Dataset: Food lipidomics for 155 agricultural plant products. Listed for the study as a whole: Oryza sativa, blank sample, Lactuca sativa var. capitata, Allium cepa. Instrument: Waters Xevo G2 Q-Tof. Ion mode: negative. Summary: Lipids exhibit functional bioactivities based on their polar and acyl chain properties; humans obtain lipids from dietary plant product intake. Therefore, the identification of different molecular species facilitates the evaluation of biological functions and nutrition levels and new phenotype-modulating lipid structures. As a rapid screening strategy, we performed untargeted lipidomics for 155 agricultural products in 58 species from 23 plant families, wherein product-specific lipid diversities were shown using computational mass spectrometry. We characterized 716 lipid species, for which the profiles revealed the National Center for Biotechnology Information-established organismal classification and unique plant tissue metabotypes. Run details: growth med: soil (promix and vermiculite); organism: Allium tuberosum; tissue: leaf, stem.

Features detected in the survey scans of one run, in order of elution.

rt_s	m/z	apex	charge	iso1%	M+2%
814	295.047	3.0e2	-	-	-
814	142.882	2.5e2	-	-	-
814	230.768	3.2e2	-	-	-
814	695.455	2.6e2	-	-	-
814	195.812	2.2e2	-	-	-
815	184.920	4.0e2	-	-	-
815	168.903	2.0e2	-	-	-
815	109.039	3.3e2	-	-	-
815	106.040	2.8e2	-	-	-
815	178.979	2.1e2	-	-	-
816	206.971	3.7e2	-	-	-
816	178.975	5.7e2	-	-	-
817	174.957	5.8e2	-	-	-
817	137.009	2.4e2	-	-	-
817	168.908	2.3e2	-	-	-
817	180.839	7.3e2	-	-	-
817	320.722	3.8e2	-	-	-
818	232.765	3.3e2	-	-	-
818	219.849	3.8e2	-	-	-
818	320.712	2.0e2	-	-	-
819	106.044	2.3e2	-	-	-
819	322.714	3.8e2	-	-	-
819	142.881	2.4e2	-	-	-
819	234.762	4.6e2	-	-	-
819	232.763	3.3e2	-	-	-
819	159.887	2.1e2	-	-	-
820	230.763	2.0e2	-	-	-
820	203.941	3.2e2	-	-	-
820	221.846	2.6e2	-	-	-
820	341.049	4.8e2	-	-	-
821	228.981	3.1e2	-	-	-
821	669.445	2.0e2	-	-	-
821	205.943	2.8e2	-	-	-
822	232.765	5.3e2	-	-	-
822	195.809	3.7e2	-	-	-
822	252.997	2.0e2	-	-	-
822	210.948	8.0e2	-	-	-
822	160.840	7.4e2	-	-	-
823	109.040	7.0e2	-	-	-
823	234.760	4.4e2	-	-	-
823	206.974	3.3e2	-	-	-
823	174.957	3.2e2	-	-	-
823	236.757	2.2e2	-	-	-
823	219.844	3.9e2	-	-	-
823	124.049	3.1e2	-	-	-
823	206.968	2.6e2	-	-	-
823	232.761	3.3e2	-	-	-
824	278.740	3.2e2	-	-	-
824	219.841	3.1e2	-	-	-
824	178.980	3.0e2	-	-	-
824	137.011	2.3e2	-	-	-
825	162.840	2.5e2	-	-	-
825	322.718	4.2e2	-	-	-
825	203.934	3.0e2	-	-	-
825	106.040	2.2e2	-	-	-
826	341.043	2.7e2	-	-	-
826	206.970	4.4e2	-	-	-
826	671.449	4.2e2	-	-	-
826	219.848	4.1e2	-	-	-
826	276.739	3.5e2	-	-	-
826	278.737	2.2e2	-	-	-
826	144.879	2.8e2	-	-	-
827	197.811	3.5e2	-	-	-
827	123.904	3.2e2	-	-	-
827	106.043	3.1e2	-	-	-
827	228.981	3.5e2	-	-	-
828	168.906	3.7e2	-	-	-
828	320.718	5.6e2	-	-	-
829	109.044	4.5e2	-	-	-
829	210.951	6.2e2	-	-	-
829	276.743	5.1e2	-	-	-
829	174.957	2.6e2	-	-	-
829	295.041	2.0e2	-	-	-
830	341.052	3.6e2	-	-	-
830	322.713	4.0e2	-	-	-
830	137.007	3.2e2	-	-	-
830	320.713	3.0e2	-	-	-
830	144.882	3.9e2	-	-	-
830	160.843	2.3e2	-	-	-
830	324.717	5.1e2	-	-	-
830	276.741	3.8e2	-	-	-
831	280.733	2.2e2	-	-	-
831	203.939	3.1e2	-	-	-
831	162.842	2.3e2	-	-	-
831	134.988	2.4e2	-	-	-
832	232.766	4.2e2	-	-	-
832	184.916	2.3e2	-	-	-
832	124.054	4.2e2	-	-	-
832	100.935	3.0e2	-	-	-
832	252.997	3.0e2	-	-	-
832	303.944	2.3e2	-	-	-
833	210.951	6.2e2	-	-	-
833	230.771	2.7e2	-	-	-
833	320.719	2.7e2	-	-	-
833	206.974	3.5e2	-	-	-
834	160.845	3.2e2	-	-	-
835	109.042	6.8e2	-	-	-
835	341.055	3.1e2	-	-	-
835	197.812	2.5e2	-	-	-
836	221.843	4.1e2	-	-	-
837	219.844	7.2e2	-	-	-
837	162.842	3.6e2	-	-	-
837	180.840	7.5e2	-	-	-
837	109.043	5.0e2	-	-	-
837	137.008	3.6e2	-	-	-
837	234.761	2.4e2	-	-	-
837	276.741	3.2e2	-	-	-
838	125.869	2.5e2	-	-	-
838	109.039	6.0e2	-	-	-
838	136.866	4.3e2	-	-	-
838	174.956	2.3e2	-	-	-
838	195.808	2.1e2	-	-	-
839	136.862	3.6e2	-	-	-
839	123.056	4.0e2	-	-	-
839	166.910	2.2e2	-	-	-
840	203.936	2.4e2	-	-	-
840	168.908	2.3e2	-	-	-
840	295.045	2.4e2	-	-	-
840	322.710	4.3e2	-	-	-
840	230.768	2.3e2	-	-	-
840	144.885	2.2e2	-	-	-
841	162.841	6.3e2	-	-	-
841	180.924	7.1e2	-	-	-
841	206.972	4.2e2	-	-	-
842	124.048	5.7e2	-	-	-
842	109.039	6.0e2	-	-	-
842	219.850	3.6e2	-	-	-
842	187.860	2.3e2	-	-	-
842	341.050	3.2e2	-	-	-
842	324.716	5.0e2	-	-	-
842	221.845	4.2e2	-	-	-
842	320.714	4.1e2	-	-	-
842	234.762	2.6e2	-	-	-
842	178.977	2.5e2	-	-	-
842	669.443	2.1e2	-	-	-
843	252.998	2.5e2	-	-	-
843	189.859	2.2e2	-	-	-
843	261.893	2.1e2	-	-	-
843	182.840	2.0e2	-	-	-
843	197.808	3.6e2	-	-	-
843	136.866	3.0e2	-	-	-
843	295.050	2.5e2	-	-	-
843	166.906	4.7e2	-	-	-
844	278.733	2.5e2	-	-	-
844	136.050	2.6e2	-	-	-
844	274.745	3.2e2	-	-	-
845	142.883	2.9e2	-	-	-
845	232.762	5.0e2	-	-	-
845	187.861	3.1e2	-	-	-
845	322.719	2.8e2	-	-	-
845	184.951	2.2e2	-	-	-
846	132.866	8.2e2	-	-	-
846	230.767	2.6e2	-	-	-
846	182.920	6.0e2	-	-	-
846	276.740	2.8e2	-	-	-
846	219.846	6.0e2	-	-	-
847	180.923	7.8e2	-	-	-
847	257.817	2.1e2	-	-	-
847	276.749	4.1e2	-	-	-
847	197.810	3.4e2	-	-	-
847	203.937	7.7e2	-	-	-
847	278.740	2.7e2	-	-	-
847	137.007	2.4e2	-	-	-
848	320.720	4.8e2	-	-	-
848	160.840	2.4e2	-	-	-
848	144.882	6.7e2	-	-	-
848	322.708	6.0e2	-	-	-
848	162.843	2.0e2	-	-	-
848	160.845	2.7e2	-	-	-
848	141.868	2.0e2	-	-	-
849	178.977	3.0e2	-	-	-
849	256.953	3.7e2	-	-	-
850	182.923	4.0e2	-	-	-
850	219.844	4.2e2	-	-	-
850	206.976	3.5e2	-	-	-
850	166.907	3.4e2	-	-	-
850	123.059	3.1e2	-	-	-
851	232.763	3.6e2	-	-	-
851	318.717	3.4e2	-	-	-
851	276.738	3.9e2	-	-	-
851	278.742	2.9e2	-	-	-
852	109.041	6.6e2	-	-	-
852	210.948	6.4e2	-	-	-
852	106.038	3.5e2	-	-	-
852	195.810	4.4e2	-	-	-
852	178.982	2.9e2	-	-	-
853	320.715	3.8e2	-	-	-
853	182.917	5.6e2	-	-	-
853	137.009	3.1e2	-	-	-
853	322.715	4.5e2	-	-	-
853	136.864	3.8e2	-	-	-
853	206.972	3.3e2	-	-	-
854	107.025	2.4e2	-	-	-
854	134.867	6.5e2	-	-	-
854	221.843	6.0e2	-	-	-
855	252.997	2.5e2	-	-	-
855	109.037	4.0e2	-	-	-
856	136.864	2.2e2	-	-	-
856	256.953	5.4e2	-	-	-
856	276.743	3.7e2	-	-	-
856	162.838	2.7e2	-	-	-
856	162.832	3.6e2	-	-	-
856	106.040	3.0e2	-	-	-
856	197.808	4.4e2	-	-	-
856	221.846	3.6e2	-	-	-
857	205.936	2.2e2	-	-	-
857	303.935	2.0e2	-	-	-
857	136.050	2.0e2	-	-	-
857	180.924	8.2e2	-	-	-
857	305.939	3.4e2	-	-	-
857	100.936	2.6e2	-	-	-
857	132.868	7.8e2	-	-	-
857	219.847	6.5e2	-	-	-
857	210.949	7.1e2	-	-	-
857	278.740	2.2e2	-	-	-
858	295.046	4.3e2	-	-	-
858	341.045	5.2e2	-	-	-
858	252.999	2.3e2	-	-	-
858	144.883	2.1e2	-	-	-
859	160.842	3.6e2	-	-	-
859	134.034	2.3e2	-	-	-
859	221.846	3.7e2	-	-	-
859	178.977	2.4e2	-	-	-
860	136.868	4.6e2	-	-	-
860	100.932	2.8e2	-	-	-
860	206.976	2.8e2	-	-	-
861	123.055	3.0e2	-	-	-
861	320.715	3.7e2	-	-	-
861	142.885	3.2e2	-	-	-
861	261.903	2.2e2	-	-	-
861	137.012	4.3e2	-	-	-
861	180.841	7.1e2	-	-	-
861	109.041	6.8e2	-	-	-
861	134.040	2.0e2	-	-	-
862	197.808	3.8e2	-	-	-
862	324.713	3.0e2	-	-	-
862	109.038	6.5e2	-	-	-
863	341.051	4.2e2	-	-	-
863	180.844	6.2e2	-	-	-
863	252.995	3.7e2	-	-	-
864	134.866	8.2e2	-	-	-
864	203.939	2.2e2	-	-	-
864	322.713	4.1e2	-	-	-
865	137.006	2.4e2	-	-	-
865	162.840	2.6e2	-	-	-
866	221.844	6.2e2	-	-	-
866	164.836	2.4e2	-	-	-
866	109.046	6.8e2	-	-	-
866	106.044	2.0e2	-	-	-
866	100.933	4.8e2	-	-	-
867	178.979	5.4e2	-	-	-
867	255.824	3.9e2	-	-	-
867	125.871	2.4e2	-	-	-
867	123.061	3.0e2	-	-	-
868	228.960	3.0e2	-	-	-
868	180.925	6.7e2	-	-	-
868	174.957	2.1e2	-	-	-
868	106.036	2.4e2	-	-	-
